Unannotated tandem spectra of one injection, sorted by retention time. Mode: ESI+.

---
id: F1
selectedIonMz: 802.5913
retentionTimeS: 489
masses: [161.1110, 169.1236, 205.1085, 249.0418, 261.0766, 268.9402, 274.8831, 292.2275, 292.2819, 296.8640, 320.8679, 327.1980, 385.8184, 417.2617, 437.1386, 442.8052, 447.2000, 447.2505, 460.7663, 468.8837, 469.1979, 510.7134, 553.8062, 583.0992, 633.7954, 639.7750, 640.7307, 652.7931, 654.5160, 687.3757, 707.5296, 722.7546, 789.6044, 793.0211, 799.4719, 800.5515]
heights: [670, 734, 999, 898, 442, 683, 923, 721, 696, 620, 607, 506, 595, 696, 531, 480, 468, 595, 772, 531, 442, 405, 405, 632, 468, 430, 519, 569, 544, 544, 544, 544, 810, 506, 784, 582]

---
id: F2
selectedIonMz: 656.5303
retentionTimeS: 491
masses: [103.0757, 117.0951, 133.0861, 133.1067, 141.0613, 164.9182, 175.1325, 177.1077, 177.1455, 184.8933, 197.8663, 229.2214, 249.0952, 252.8712, 304.8219, 309.8892, 315.2382, 333.7789, 352.8904, 382.7517, 415.0153, 418.1232, 425.2137, 438.8070, 573.4440, 574.4243, 577.0859, 577.3246, 585.0884, 587.3217, 590.7472, 639.5068, 640.4995, 653.4486, 654.4348, 656.5211]
heights: [366, 500, 275, 341, 366, 316, 325, 466, 366, 558, 341, 425, 291, 316, 400, 333, 441, 425, 433, 341, 333, 275, 408, 400, 400, 408, 258, 191, 508, 283, 433, 458, 216, 191, 383, 999]

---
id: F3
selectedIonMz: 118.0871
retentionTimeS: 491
masses: [80.7236, 97.5374, 103.0171, 118.0859]
heights: [226, 239, 230, 999]

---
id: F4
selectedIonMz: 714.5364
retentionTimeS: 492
masses: [90.9802, 127.1499, 177.1136, 205.1064, 216.1524, 216.9217, 223.0959, 227.1283, 265.1620, 267.1500, 283.2647, 309.1895, 318.8874, 365.1160, 367.0901, 387.9767, 396.8408, 427.2039, 449.1442, 458.7117, 461.7054, 477.3236, 507.4212, 513.1331, 535.8587, 590.2106, 620.4637, 620.5975, 648.0577, 652.7726, 699.6359, 700.1880, 701.6248, 710.4777, 712.2486, 714.5338]
heights: [298, 270, 303, 376, 298, 281, 230, 326, 331, 354, 264, 270, 230, 191, 196, 270, 354, 258, 314, 247, 253, 292, 225, 241, 264, 180, 253, 191, 359, 253, 230, 202, 208, 253, 337, 999]

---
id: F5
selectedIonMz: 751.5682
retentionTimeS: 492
masses: [115.1137, 117.0901, 145.0603, 173.1570, 175.1350, 184.8824, 231.1969, 233.0778, 233.1687, 236.9144, 284.2693, 298.7335, 301.2090, 327.7699, 337.1028, 338.2279, 356.7809, 383.3039, 387.2370, 412.8028, 421.1201, 430.2621, 441.3923, 446.7040, 479.1887, 514.2099, 539.0894, 567.6546, 573.6713, 656.5619, 707.0748, 714.6221, 715.4301, 743.5523, 743.6011, 747.5185]
heights: [999, 361, 327, 336, 311, 369, 277, 311, 285, 428, 294, 302, 596, 462, 319, 428, 420, 344, 353, 369, 386, 411, 319, 437, 613, 302, 327, 571, 630, 302, 411, 428, 386, 336, 437, 420]

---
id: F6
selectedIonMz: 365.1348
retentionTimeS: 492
masses: [90.9764, 149.0596, 159.1238, 174.9956, 201.0357, 217.0798, 226.2723, 231.0972, 231.1939, 235.0790, 273.2507, 277.1288, 281.1741, 303.1961, 315.0580, 347.2739, 349.2661, 349.3144, 350.8691, 365.1336]
heights: [180, 230, 184, 259, 155, 184, 201, 167, 54, 163, 146, 134, 25, 192, 150, 192, 134, 159, 167, 999]

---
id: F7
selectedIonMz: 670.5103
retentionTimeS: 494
masses: [133.0891, 134.0855, 141.1580, 146.1230, 161.0833, 171.1669, 177.1163, 183.2023, 184.8878, 186.1225, 197.2347, 205.1008, 250.1724, 262.1537, 277.2181, 360.2513, 378.7794, 400.8068, 403.0306, 432.3264, 435.8012, 466.7982, 474.7647, 506.8169, 518.1166, 533.0141, 555.0933, 566.9019, 613.3932, 622.8032, 624.2825, 631.1107, 653.5022, 667.5848, 668.4839, 670.5064]
heights: [181, 106, 185, 170, 189, 211, 177, 215, 211, 211, 94, 136, 173, 211, 189, 143, 241, 181, 117, 117, 162, 155, 83, 128, 75, 173, 162, 102, 196, 113, 121, 75, 94, 143, 185, 999]

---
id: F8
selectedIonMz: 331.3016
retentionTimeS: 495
masses: [115.0540, 117.0800, 128.9540, 146.1181, 149.0605, 151.1004, 162.9041, 200.9540, 216.8720, 260.9417, 288.1098, 297.1483, 302.9089, 313.2848, 314.2999, 317.0619, 329.2003, 331.3028]
heights: [401, 372, 350, 416, 999, 321, 379, 190, 241, 292, 277, 314, 365, 343, 335, 109, 561, 919]

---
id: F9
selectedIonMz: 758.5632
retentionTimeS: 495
masses: [94.0702, 127.1477, 176.9761, 311.3079, 337.0992, 349.2289, 359.2823, 365.1426, 366.8236, 369.2643, 378.8181, 382.8409, 385.2290, 396.2035, 418.7086, 481.1140, 487.7734, 510.9560, 521.3343, 572.7053, 590.5971, 627.6297, 661.4747, 661.9519, 662.5035, 691.7291, 695.5039, 709.0902, 717.3988, 741.6414, 752.0218, 755.0504, 756.5323, 756.8704, 757.0364, 758.5677]
heights: [407, 264, 378, 264, 471, 335, 321, 314, 400, 414, 342, 392, 285, 335, 271, 264, 414, 278, 492, 257, 257, 342, 742, 278, 435, 264, 278, 300, 464, 599, 357, 342, 400, 392, 342, 999]

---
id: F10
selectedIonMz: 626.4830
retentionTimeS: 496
masses: [89.0603, 131.0711, 133.0747, 135.0818, 144.0709, 155.1816, 161.0834, 177.1085, 184.8853, 217.0771, 221.1437, 225.1048, 226.9464, 264.9227, 281.1977, 283.1746, 284.2561, 296.8607, 310.9820, 321.9158, 324.8579, 342.7657, 352.7971, 371.2192, 439.3569, 440.8833, 442.1406, 485.3576, 548.7097, 566.7224, 579.2800, 610.0405, 610.1976, 611.2440, 611.4750, 626.4879]
heights: [200, 233, 181, 125, 217, 223, 148, 181, 138, 118, 207, 131, 125, 118, 174, 125, 164, 161, 128, 187, 161, 141, 220, 151, 118, 171, 131, 161, 122, 171, 164, 145, 187, 164, 141, 999]

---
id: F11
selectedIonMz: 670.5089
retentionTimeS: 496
masses: [94.9437, 109.0615, 140.0690, 140.1114, 153.1232, 171.0968, 189.1670, 213.1614, 225.0422, 226.9548, 250.8773, 271.1649, 299.2975, 326.8387, 331.9583, 340.3959, 389.2506, 396.8688, 405.3449, 418.8593, 421.2672, 427.7632, 445.2769, 445.7511, 448.9971, 542.0201, 588.8162, 592.3380, 592.6671, 605.9721, 608.5292, 634.7570, 651.5293, 667.5236, 667.6366, 670.5084]
heights: [347, 323, 305, 263, 239, 311, 389, 233, 413, 263, 341, 215, 359, 239, 389, 269, 263, 353, 311, 197, 287, 299, 257, 251, 239, 215, 221, 305, 281, 227, 275, 203, 245, 257, 209, 999]

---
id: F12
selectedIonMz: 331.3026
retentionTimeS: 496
masses: [77.0078, 87.9923, 95.0154, 149.0592, 150.0565, 161.8892, 216.9277, 219.8596, 239.2365, 295.2736, 296.2035, 303.8544, 312.1610, 313.3317, 315.3406, 316.3652, 331.3015]
heights: [349, 395, 447, 320, 325, 35, 209, 105, 215, 197, 203, 35, 221, 314, 157, 70, 999]

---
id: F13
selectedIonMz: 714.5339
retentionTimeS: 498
masses: [129.0488, 134.0901, 135.0032, 155.0701, 157.1190, 189.1641, 212.0251, 222.1497, 231.1606, 244.8433, 262.9138, 268.9564, 283.2647, 289.2379, 322.2259, 324.8289, 344.8148, 372.1540, 389.0895, 443.2110, 446.7208, 450.4765, 460.3267, 461.4022, 478.8058, 510.6863, 514.8096, 530.3051, 557.8130, 628.7307, 649.8149, 657.4587, 659.4124, 668.5815, 668.8951, 713.0181]
heights: [547, 753, 999, 671, 890, 903, 534, 794, 725, 506, 506, 616, 493, 534, 547, 903, 753, 794, 643, 657, 520, 479, 534, 807, 575, 465, 602, 657, 684, 985, 561, 506, 575, 479, 506, 766]

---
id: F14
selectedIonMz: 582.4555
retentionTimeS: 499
masses: [87.9774, 117.0564, 117.0960, 133.0866, 175.9542, 177.1164, 178.1152, 209.1319, 211.2444, 217.1064, 239.1520, 256.9624, 297.1964, 299.2906, 312.8392, 315.2841, 319.0510, 327.2028, 330.7966, 342.8761, 355.1908, 385.2487, 388.8271, 392.7727, 400.8707, 421.3529, 422.3532, 455.1935, 463.3389, 489.4478, 516.8101, 536.8397, 538.4475, 543.7291, 566.4766, 582.4546]
heights: [253, 309, 387, 354, 326, 303, 303, 286, 298, 275, 337, 281, 331, 533, 427, 292, 309, 488, 298, 253, 270, 303, 253, 258, 281, 298, 354, 275, 286, 309, 258, 270, 337, 253, 258, 999]

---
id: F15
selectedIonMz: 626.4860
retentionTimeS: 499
masses: [133.0842, 149.0985, 171.1202, 177.1111, 205.1066, 225.1585, 226.9398, 240.9645, 262.2633, 371.2191, 397.7405, 439.8529, 447.8436, 462.9282, 465.3736, 481.8384, 485.9840, 489.7690, 490.8033, 507.4036, 535.5462, 536.9272, 537.4387, 543.6503, 547.5880, 561.1519, 565.7385, 576.5846, 578.6199, 581.4542, 604.6466, 609.4755, 613.0343, 623.5232, 624.5561, 626.4786]
heights: [335, 267, 280, 452, 315, 452, 431, 226, 472, 233, 301, 178, 240, 219, 274, 212, 212, 240, 150, 274, 75, 226, 219, 301, 192, 363, 178, 150, 240, 301, 41, 301, 219, 335, 301, 999]

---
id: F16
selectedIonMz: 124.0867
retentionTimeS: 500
masses: [105.9513, 124.0842]
heights: [448, 999]

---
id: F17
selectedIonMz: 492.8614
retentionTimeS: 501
masses: [107.0838, 109.0988, 115.1126, 133.0849, 149.1349, 151.0980, 158.9635, 161.0253, 162.9000, 174.1552, 175.1302, 182.8931, 184.8879, 185.1313, 187.1437, 213.1092, 244.8403, 249.2050, 261.2116, 268.2626, 269.7102, 272.9651, 279.8792, 285.8134, 294.8843, 328.2670, 332.8571, 378.8879, 378.9498, 402.7595, 432.0704, 449.3805, 490.9795, 492.8546]
heights: [930, 833, 736, 930, 805, 513, 486, 624, 583, 777, 611, 652, 444, 846, 791, 833, 527, 555, 943, 777, 777, 389, 458, 833, 666, 999, 458, 458, 624, 791, 833, 375, 430, 527]

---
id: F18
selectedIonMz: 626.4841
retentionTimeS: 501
masses: [87.0439, 97.1079, 133.0850, 157.1017, 158.9710, 217.1474, 226.9590, 256.8094, 280.9044, 290.9377, 292.8703, 293.8747, 297.9131, 305.1309, 340.8839, 381.1511, 381.2365, 392.2173, 405.9935, 422.8927, 441.2883, 443.9733, 472.7444, 488.9202, 490.8298, 533.6617, 541.0809, 546.6533, 566.6324, 568.5980, 580.6731, 595.6470, 623.5232, 624.4965, 624.5561, 626.4824]
heights: [653, 602, 704, 819, 435, 448, 640, 730, 999, 474, 628, 781, 538, 666, 768, 512, 628, 692, 448, 666, 525, 435, 615, 500, 474, 563, 819, 768, 448, 525, 474, 743, 615, 807, 512, 845]

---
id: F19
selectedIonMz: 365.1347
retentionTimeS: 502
masses: [80.9469, 89.0564, 90.9745, 151.0930, 175.1507, 196.9806, 220.9099, 226.9515, 229.2001, 238.8827, 264.9903, 332.1643, 365.1342]
heights: [295, 227, 511, 250, 255, 301, 227, 238, 148, 97, 267, 238, 999]

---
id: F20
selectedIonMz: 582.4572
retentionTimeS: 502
masses: [127.1498, 133.0858, 135.1117, 144.0994, 178.1123, 195.1213, 197.2262, 205.1149, 222.8583, 285.2923, 308.8189, 308.9016, 326.2779, 343.7781, 346.0227, 349.1173, 360.7607, 362.2044, 362.9312, 370.7899, 371.1613, 374.9547, 383.3738, 415.2660, 517.1213, 534.8373, 535.0074, 537.6731, 539.0245, 541.9360, 559.0482, 564.5469, 565.4619, 566.4803, 580.4185, 582.4632]
heights: [626, 491, 398, 483, 390, 432, 559, 559, 457, 356, 483, 593, 559, 415, 322, 508, 347, 356, 440, 449, 364, 305, 279, 347, 254, 288, 390, 356, 279, 245, 288, 398, 398, 415, 347, 999]

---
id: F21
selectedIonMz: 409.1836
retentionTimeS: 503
masses: [83.0839, 116.0541, 133.0861, 140.0667, 172.1163, 173.1268, 173.1519, 190.9071, 195.1215, 226.9458, 251.1072, 251.2049, 272.8107, 273.0997, 279.8958, 315.8633, 343.8338, 355.2283, 361.3276, 363.3218, 364.3797, 365.2796, 390.2081, 391.3570]
heights: [348, 392, 329, 360, 999, 341, 253, 234, 259, 259, 310, 158, 202, 266, 202, 247, 291, 183, 297, 190, 285, 291, 259, 291]

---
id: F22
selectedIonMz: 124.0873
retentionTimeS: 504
masses: [123.9758, 124.0378, 124.0577, 124.0861]
heights: [274, 340, 327, 999]

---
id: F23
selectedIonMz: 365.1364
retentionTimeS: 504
masses: [80.9506, 151.0931, 152.1065, 215.1833, 224.2615, 240.8472, 252.8807, 285.9074, 296.8641, 312.8040, 319.2818, 320.8555, 322.8759, 324.0021, 365.1371]
heights: [418, 400, 363, 209, 599, 300, 263, 54, 472, 281, 436, 336, 618, 400, 999]

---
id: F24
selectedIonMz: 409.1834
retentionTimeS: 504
masses: [81.8852, 90.9785, 107.8484, 107.9723, 116.0530, 130.9961, 162.9128, 169.1212, 172.1154, 195.1244, 204.0867, 206.9872, 222.9151, 224.9171, 226.9609, 228.1844, 229.0711, 253.1718, 256.8605, 259.8961, 302.8055, 363.3069, 371.1581, 375.8027, 391.3087]
heights: [153, 333, 279, 289, 551, 240, 339, 322, 999, 191, 295, 251, 229, 191, 300, 224, 355, 197, 76, 366, 191, 322, 339, 207, 191]

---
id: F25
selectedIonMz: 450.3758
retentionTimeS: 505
masses: [90.9803, 111.0804, 127.1478, 133.0855, 177.1086, 195.1255, 196.8582, 205.1067, 223.1210, 251.0475, 255.2668, 269.9781, 338.1150, 402.0340, 405.3608, 405.3931, 405.4291, 406.3625, 406.7391, 407.1682, 414.3477, 422.7621, 431.3974, 433.3550, 434.4168, 450.3792]
heights: [458, 333, 264, 389, 153, 347, 298, 347, 867, 375, 278, 125, 236, 187, 465, 381, 333, 999, 83, 173, 312, 208, 236, 680, 111, 416]

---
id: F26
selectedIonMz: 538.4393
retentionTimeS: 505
masses: [107.0797, 133.0977, 181.0964, 184.8866, 195.1189, 217.0772, 243.1512, 265.0199, 269.8181, 280.8646, 284.1792, 293.1631, 302.8331, 327.1983, 340.3008, 344.0810, 353.8810, 400.7953, 404.8490, 423.3100, 426.8511, 443.9694, 444.9249, 472.9262, 476.7034, 497.4053, 500.3935, 521.4365, 521.5165, 522.4475, 524.2347]
heights: [730, 794, 820, 448, 679, 410, 359, 436, 436, 512, 781, 577, 230, 474, 512, 243, 397, 628, 602, 487, 615, 679, 551, 320, 448, 448, 256, 999, 461, 205, 705]

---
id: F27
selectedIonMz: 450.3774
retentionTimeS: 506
masses: [89.0715, 108.0775, 120.0410, 177.0501, 195.1297, 205.1121, 210.0872, 211.2442, 223.1183, 270.8636, 284.8108, 329.2940, 346.0931, 385.7753, 405.3648, 406.3177, 406.3658, 406.9791, 407.3545, 408.8742, 410.7817, 412.8674, 426.7027, 433.3382, 433.3975, 434.3872, 435.3448, 448.2893, 450.3725]
heights: [382, 367, 397, 287, 617, 330, 242, 691, 500, 235, 309, 228, 419, 426, 999, 301, 301, 242, 301, 235, 184, 433, 309, 360, 257, 191, 264, 353, 727]

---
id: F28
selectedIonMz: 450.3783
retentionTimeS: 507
masses: [89.0603, 133.0884, 195.1188, 197.0478, 213.0105, 231.1910, 250.1348, 251.0537, 269.0609, 304.7976, 337.1176, 381.3219, 404.7448, 405.3603, 406.1458, 406.3492, 406.3942, 427.2042, 428.2115, 433.3475, 435.3783, 439.9280, 450.3784]
heights: [420, 523, 452, 285, 389, 341, 48, 246, 365, 404, 190, 444, 380, 999, 333, 341, 182, 444, 484, 270, 230, 428, 389]

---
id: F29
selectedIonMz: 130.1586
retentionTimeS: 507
masses: [88.0072, 94.9457, 99.9851, 111.0211, 115.9630, 116.9715, 120.0258, 124.9650, 130.1620]
heights: [222, 219, 54, 999, 192, 242, 222, 188, 515]

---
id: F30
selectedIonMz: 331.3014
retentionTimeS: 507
masses: [105.0334, 138.0367, 149.0598, 149.0961, 165.8846, 183.8730, 252.1889, 260.1012, 273.2345, 279.2509, 284.2896, 284.8195, 295.1882, 308.8927, 315.1147, 329.2386, 331.3039]
heights: [329, 329, 999, 208, 300, 81, 225, 133, 277, 231, 283, 127, 294, 277, 196, 266, 421]

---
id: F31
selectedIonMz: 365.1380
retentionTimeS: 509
masses: [89.9027, 151.0993, 203.0563, 241.0695, 250.9310, 253.0737, 296.8642, 320.8681, 323.2512, 339.2307, 347.3002, 352.1926, 363.2992, 365.1342]
heights: [28, 203, 306, 66, 254, 203, 146, 269, 259, 108, 189, 193, 160, 999]

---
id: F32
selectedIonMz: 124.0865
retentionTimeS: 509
masses: [86.9586, 124.0863]
heights: [77, 999]

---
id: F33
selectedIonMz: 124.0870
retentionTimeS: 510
masses: [124.0409, 124.0891, 124.1196]
heights: [225, 999, 43]

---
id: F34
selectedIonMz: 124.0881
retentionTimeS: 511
masses: [83.9469, 124.0860]
heights: [40, 999]

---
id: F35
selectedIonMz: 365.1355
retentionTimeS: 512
masses: [101.0574, 115.1117, 128.0010, 140.0738, 151.0957, 158.9661, 161.0103, 184.8908, 202.8949, 206.8957, 235.2714, 250.8555, 287.8605, 296.8746, 298.8714, 321.8732, 342.2398, 353.2605]
heights: [641, 820, 626, 671, 537, 358, 477, 775, 701, 612, 626, 701, 999, 746, 477, 626, 537, 149]

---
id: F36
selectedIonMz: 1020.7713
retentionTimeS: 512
masses: [87.0439, 115.1096, 116.1142, 117.0952, 158.9611, 173.1544, 174.1737, 175.1352, 193.1579, 231.1919, 232.1936, 295.0928, 329.2440, 350.7989, 374.2629, 392.8241, 450.9286, 457.1299, 505.3283, 520.6951, 540.6051, 547.4442, 598.7225, 604.1632, 619.4500, 647.1935, 720.0217, 797.1194, 821.4188, 858.3219, 875.5592, 878.6030, 1006.7822, 1018.6754, 1018.7769, 1020.7803]
heights: [228, 198, 191, 283, 231, 735, 151, 136, 198, 330, 132, 158, 257, 125, 246, 180, 143, 136, 140, 121, 125, 176, 136, 132, 224, 140, 151, 136, 140, 191, 121, 162, 136, 129, 129, 999]

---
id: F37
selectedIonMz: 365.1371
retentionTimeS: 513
masses: [85.1001, 174.1317, 184.8943, 198.1741, 209.9838, 216.9162, 226.9489, 228.9568, 232.0231, 252.8714, 253.0927, 281.1845, 296.8780]
heights: [935, 822, 999, 97, 516, 403, 467, 661, 516, 500, 951, 806, 725]

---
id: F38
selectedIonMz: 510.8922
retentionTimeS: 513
masses: [105.0713, 115.1096, 117.0930, 127.1456, 158.9611, 160.1790, 162.9026, 173.1522, 175.1326, 183.2106, 184.8935, 201.0557, 210.1221, 214.1553, 217.1797, 226.9533, 229.9234, 232.1867, 233.1765, 240.9060, 249.1989, 258.8877, 265.1656, 267.1732, 289.2383, 291.2160, 307.2530, 341.0897, 342.8800, 381.3337, 405.3131, 440.0825, 442.7179, 487.3307, 489.7908, 493.3922]
heights: [579, 445, 999, 529, 361, 437, 437, 705, 445, 604, 571, 411, 529, 991, 403, 546, 453, 646, 504, 630, 378, 470, 462, 411, 302, 403, 386, 336, 302, 411, 420, 369, 386, 453, 294, 445]

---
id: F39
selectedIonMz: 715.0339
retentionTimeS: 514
masses: [117.0887, 133.0861, 167.0439, 170.1931, 216.9248, 252.2741, 255.2360, 256.1727, 277.2117, 283.2620, 284.2661, 291.8845, 300.9195, 301.2162, 329.2474, 336.9315, 337.0337, 388.2002, 388.8428, 410.7337, 445.0966, 449.3215, 454.2143, 474.2973, 500.9270, 546.6301, 580.8935, 586.6138, 593.1752, 599.4325, 614.4477, 614.7089, 626.7041, 683.4415, 687.0946, 715.0372]
heights: [545, 474, 414, 474, 363, 514, 414, 626, 353, 999, 545, 353, 404, 535, 605, 535, 313, 373, 434, 393, 393, 585, 323, 504, 343, 353, 323, 313, 495, 293, 414, 313, 333, 333, 353, 313]

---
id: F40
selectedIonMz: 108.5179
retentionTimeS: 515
masses: [99.5111, 100.5125, 108.5171]
heights: [482, 503, 999]

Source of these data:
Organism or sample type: Homo sapiens
Acquired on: maXis
Study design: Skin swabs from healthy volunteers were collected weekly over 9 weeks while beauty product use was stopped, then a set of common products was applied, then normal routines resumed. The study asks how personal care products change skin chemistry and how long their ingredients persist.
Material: skin swab, Armpit
Treatment: personal products resumed
Clinical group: healthy
Time: week 9
Method: C18 positive ESI, maXis Q-TOF
Title: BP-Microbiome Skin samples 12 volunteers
